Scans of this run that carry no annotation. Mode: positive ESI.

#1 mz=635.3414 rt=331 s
121.067, 18; 319.223, 20; 337.104, 47; 338.107, 17; 387.231, 21; 409.219, 23; 439.275, 18; 632.375, 20; 633.363, 25; 635.342, 100

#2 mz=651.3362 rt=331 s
159.119, 26; 227.120, 24; 337.105, 50; 338.107, 31; 376.224, 31; 381.260, 26; 648.424, 30; 649.349, 54; 649.397, 37; 651.339, 100

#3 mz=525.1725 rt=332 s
209.147, 7; 231.054, 7; 260.135, 9; 297.160, 7; 319.228, 7; 360.277, 9; 361.284, 19; 523.283, 13; 523.325, 12; 525.174, 100

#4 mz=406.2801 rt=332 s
201.151, 35; 227.122, 44; 228.133, 39; 237.114, 30; 245.138, 33; 284.211, 29; 322.273, 28; 371.243, 100; 381.188, 29; 404.233, 27

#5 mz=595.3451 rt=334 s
169.124, 33; 275.129, 23; 387.228, 27; 393.222, 22; 407.250, 31; 409.213, 38; 592.322, 22; 592.356, 30; 593.332, 30; 595.350, 100

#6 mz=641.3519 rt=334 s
227.127, 100; 331.208, 19; 397.224, 25; 415.236, 46; 453.253, 24; 454.255, 16; 623.348, 45; 624.344, 24; 639.333, 22; 641.353, 20

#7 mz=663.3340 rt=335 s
110.108, 20; 249.111, 26; 437.198, 25; 461.221, 20; 466.735, 22; 475.238, 40; 535.275, 29; 638.264, 21; 661.393, 39; 663.340, 100

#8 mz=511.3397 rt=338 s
78.882, 25; 155.103, 24; 215.178, 23; 265.151, 23; 285.125, 23; 295.197, 28; 349.697, 27; 354.206, 23; 509.305, 44; 511.338, 100

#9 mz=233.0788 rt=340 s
160.080, 27; 168.098, 21; 172.084, 24; 179.101, 23; 199.135, 22; 215.131, 18; 219.267, 10; 233.077, 100

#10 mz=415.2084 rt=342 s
133.066, 100; 151.075, 27; 155.116, 30; 173.126, 33; 187.148, 28; 190.132, 26; 209.053, 27; 229.106, 30; 281.139, 36; 282.142, 28

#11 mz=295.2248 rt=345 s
109.097, 41; 111.084, 31; 137.139, 39; 141.056, 21; 190.112, 26; 199.146, 21; 234.018, 26; 264.068, 26; 279.237, 21; 295.225, 100

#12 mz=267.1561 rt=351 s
94.071, 21; 109.101, 23; 141.128, 17; 174.099, 20; 186.094, 15; 190.093, 17; 221.192, 18; 223.205, 17; 251.203, 30; 267.154, 100

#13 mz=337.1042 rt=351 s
91.054, 24; 121.102, 22; 122.101, 24; 184.043, 23; 185.112, 24; 224.138, 21; 261.147, 22; 306.125, 27; 321.280, 27; 337.104, 100

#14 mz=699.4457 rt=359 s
99.043, 6; 336.221, 7; 343.246, 5; 515.305, 5; 679.391, 6; 681.438, 10; 696.350, 7; 696.424, 7; 697.411, 9; 699.445, 100

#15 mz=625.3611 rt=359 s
175.104, 24; 277.211, 27; 351.168, 26; 383.178, 26; 401.284, 28; 477.021, 28; 581.340, 26; 623.353, 40; 623.430, 57; 625.356, 100

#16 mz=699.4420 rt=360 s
223.145, 8; 223.209, 6; 255.176, 6; 279.157, 6; 511.331, 7; 661.462, 6; 680.439, 6; 681.416, 7; 697.427, 18; 699.444, 100

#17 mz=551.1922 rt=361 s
149.060, 100; 149.080, 35; 193.087, 77; 266.143, 37; 359.091, 30; 418.238, 31; 512.290, 30; 527.501, 31; 538.494, 28; 549.310, 30

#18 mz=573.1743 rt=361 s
233.077, 3; 235.088, 2; 281.134, 2; 313.274, 4; 321.184, 2; 365.134, 4; 451.142, 3; 571.358, 5; 571.409, 4; 573.172, 100

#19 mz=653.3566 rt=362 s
98.112, 66; 171.035, 66; 180.107, 75; 227.126, 89; 277.217, 100; 317.166, 77; 398.182, 77; 409.305, 68; 443.220, 70; 566.336, 72

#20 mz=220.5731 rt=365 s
105.035, 100; 161.096, 24; 162.099, 27; 175.107, 44; 196.999, 27; 201.976, 26; 209.065, 32; 211.064, 25; 215.024, 61; 216.026, 46

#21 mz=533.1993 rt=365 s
105.033, 34; 163.074, 26; 308.219, 17; 362.130, 100; 363.133, 23; 381.101, 18; 399.111, 35; 503.131, 39; 521.141, 26; 531.315, 24

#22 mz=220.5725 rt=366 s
95.088, 29; 105.034, 100; 106.034, 25; 159.071, 29; 197.014, 63; 198.015, 36; 208.111, 33; 209.061, 30; 215.022, 62; 216.030, 37

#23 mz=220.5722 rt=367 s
75.926, 22; 105.034, 97; 108.097, 24; 160.989, 47; 178.999, 63; 196.809, 26; 197.011, 46; 209.064, 24; 212.981, 23; 215.023, 100

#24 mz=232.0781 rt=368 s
105.034, 100; 106.036, 53; 160.991, 36; 163.076, 25; 179.005, 24; 182.125, 19; 197.011, 78; 215.022, 91; 217.069, 17; 218.071, 18

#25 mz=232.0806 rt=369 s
91.058, 20; 105.034, 100; 148.042, 26; 160.991, 19; 175.004, 19; 200.061, 21; 209.067, 23; 215.022, 41; 216.026, 23; 218.071, 25

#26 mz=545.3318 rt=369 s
153.091, 72; 213.114, 42; 227.129, 72; 233.069, 40; 357.228, 100; 383.200, 72; 384.212, 59; 401.214, 67; 525.349, 56; 528.323, 52

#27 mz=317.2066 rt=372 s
107.085, 17; 133.086, 15; 221.087, 14; 239.054, 15; 251.203, 20; 269.128, 14; 270.243, 15; 285.246, 15; 296.704, 22; 317.209, 100

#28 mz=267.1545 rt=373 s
105.072, 33; 155.145, 32; 167.103, 30; 185.159, 20; 209.133, 18; 227.172, 20; 233.242, 28; 251.197, 25; 251.244, 24; 267.153, 100

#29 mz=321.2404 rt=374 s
237.096, 23; 259.169, 14; 262.988, 23; 281.054, 17; 292.190, 20; 303.160, 31; 305.244, 21; 318.126, 17; 319.210, 25; 321.238, 100

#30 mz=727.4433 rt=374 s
133.087, 32; 135.124, 21; 177.112, 23; 407.212, 33; 415.247, 21; 469.349, 48; 569.350, 21; 724.960, 31; 725.458, 52; 727.435, 100

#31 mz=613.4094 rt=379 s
137.133, 90; 201.115, 79; 251.146, 66; 388.228, 67; 389.287, 66; 407.321, 72; 577.391, 69; 595.395, 100; 596.401, 82; 611.394, 90

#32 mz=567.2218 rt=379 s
112.079, 8; 190.054, 9; 211.162, 8; 246.181, 9; 301.145, 8; 325.164, 9; 413.725, 8; 451.234, 8; 565.364, 8; 567.222, 100

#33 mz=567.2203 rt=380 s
109.101, 22; 140.055, 14; 207.139, 15; 347.114, 14; 445.198, 19; 460.867, 11; 562.363, 12; 564.324, 12; 565.328, 16; 567.221, 100

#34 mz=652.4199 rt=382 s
184.074, 100; 185.082, 22; 249.184, 19; 337.105, 21; 357.192, 17; 405.106, 17; 548.764, 18; 614.331, 19; 650.366, 22; 652.414, 38

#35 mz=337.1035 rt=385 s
84.939, 22; 91.058, 29; 234.070, 27; 239.038, 19; 263.076, 15; 281.165, 22; 319.224, 24; 321.249, 20; 335.258, 14; 337.105, 100

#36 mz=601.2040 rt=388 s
95.045, 11; 97.066, 12; 165.084, 13; 177.103, 12; 225.036, 11; 313.144, 13; 381.097, 25; 445.277, 12; 479.166, 24; 601.203, 100

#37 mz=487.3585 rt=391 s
89.066, 12; 99.117, 13; 123.118, 12; 173.119, 13; 201.162, 12; 227.130, 12; 229.160, 15; 460.247, 13; 485.342, 15; 487.359, 100

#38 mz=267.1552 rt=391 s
100.945, 18; 113.134, 21; 191.182, 19; 203.177, 21; 213.152, 24; 233.236, 18; 242.192, 19; 245.117, 17; 249.151, 18; 267.156, 100

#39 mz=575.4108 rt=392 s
133.083, 12; 163.082, 12; 175.102, 13; 221.134, 12; 271.163, 12; 302.162, 13; 335.185, 15; 411.237, 15; 573.322, 22; 575.417, 100

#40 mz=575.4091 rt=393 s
121.102, 10; 213.097, 13; 267.155, 10; 268.126, 10; 277.228, 10; 337.108, 11; 404.762, 12; 435.231, 19; 573.351, 11; 575.411, 100

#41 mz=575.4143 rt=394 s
135.117, 6; 161.100, 5; 227.064, 5; 342.192, 6; 403.305, 5; 450.301, 5; 494.335, 6; 515.722, 6; 573.398, 10; 575.414, 100

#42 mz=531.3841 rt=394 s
97.025, 8; 107.085, 7; 112.085, 9; 133.083, 7; 153.130, 8; 323.233, 7; 367.156, 7; 371.216, 7; 495.363, 7; 531.391, 100

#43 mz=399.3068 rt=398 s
85.102, 9; 139.109, 10; 144.076, 11; 203.163, 9; 209.153, 12; 236.103, 14; 329.192, 10; 335.294, 11; 397.287, 9; 399.306, 100

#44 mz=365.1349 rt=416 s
117.088, 47; 151.109, 49; 185.042, 61; 259.050, 47; 347.217, 65; 347.277, 57; 347.328, 55; 362.727, 67; 363.073, 57; 363.292, 100

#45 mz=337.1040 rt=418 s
93.072, 23; 132.093, 19; 137.057, 22; 193.119, 29; 217.137, 20; 291.206, 28; 309.203, 20; 318.187, 30; 335.189, 26; 337.107, 100

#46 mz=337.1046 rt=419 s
135.120, 23; 165.093, 15; 211.172, 17; 250.257, 17; 293.205, 16; 299.124, 18; 317.175, 18; 321.236, 20; 335.284, 25; 337.105, 100

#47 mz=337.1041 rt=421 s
99.018, 18; 275.166, 28; 303.192, 23; 303.254, 18; 320.147, 18; 321.324, 24; 335.083, 17; 335.189, 14; 335.218, 21; 337.106, 100

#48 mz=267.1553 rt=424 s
98.962, 28; 125.057, 24; 165.170, 28; 203.140, 38; 223.215, 42; 246.910, 28; 247.972, 25; 249.137, 25; 251.169, 22; 267.157, 100

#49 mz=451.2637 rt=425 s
109.064, 100; 111.128, 76; 133.102, 78; 180.073, 76; 187.129, 73; 227.034, 68; 233.157, 89; 251.127, 70; 366.230, 70; 369.297, 86

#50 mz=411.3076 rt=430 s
99.083, 31; 109.103, 32; 240.129, 34; 363.149, 30; 368.244, 36; 375.796, 30; 378.162, 40; 396.329, 32; 409.277, 60; 411.309, 100

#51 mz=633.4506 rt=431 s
167.110, 16; 186.989, 11; 270.194, 11; 419.217, 13; 551.465, 10; 589.314, 11; 594.421, 13; 631.372, 11; 631.408, 24; 633.455, 100

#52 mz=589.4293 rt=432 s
109.101, 16; 125.059, 14; 137.139, 18; 171.109, 15; 178.055, 14; 189.120, 26; 213.127, 21; 321.203, 16; 335.175, 14; 589.427, 100

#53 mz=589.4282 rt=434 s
153.093, 18; 217.149, 21; 230.150, 18; 289.192, 19; 364.250, 18; 377.195, 18; 411.323, 20; 411.358, 100; 412.366, 27; 589.432, 80

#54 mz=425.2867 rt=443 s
95.092, 2; 151.082, 3; 223.129, 2; 297.236, 2; 386.190, 2; 391.322, 2; 408.240, 2; 416.124, 3; 417.819, 3; 425.288, 100

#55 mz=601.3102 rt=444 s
179.076, 16; 195.112, 12; 259.031, 20; 315.096, 17; 346.238, 11; 424.264, 12; 499.242, 14; 527.240, 14; 545.252, 14; 601.313, 100

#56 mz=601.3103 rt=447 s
259.032, 8; 315.095, 25; 371.126, 5; 427.358, 7; 471.116, 4; 499.236, 5; 527.237, 10; 545.260, 4; 546.252, 9; 601.312, 100

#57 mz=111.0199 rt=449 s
79.997, 100; 100.015, 97; 100.107, 34

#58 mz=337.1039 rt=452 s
127.145, 17; 157.071, 17; 179.069, 13; 265.134, 13; 303.313, 12; 322.295, 15; 335.185, 14; 335.221, 12; 335.259, 13; 337.105, 100

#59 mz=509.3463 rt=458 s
99.046, 14; 153.160, 15; 177.110, 18; 278.190, 14; 282.180, 15; 283.178, 17; 283.262, 15; 493.388, 17; 507.346, 32; 509.345, 100

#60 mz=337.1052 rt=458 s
127.085, 20; 223.170, 16; 223.206, 26; 267.161, 13; 300.810, 21; 321.234, 18; 337.105, 100

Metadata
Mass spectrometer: maXis
Run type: blank
Method: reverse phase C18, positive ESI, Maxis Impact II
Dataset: Lululemon clothes study
MassIVE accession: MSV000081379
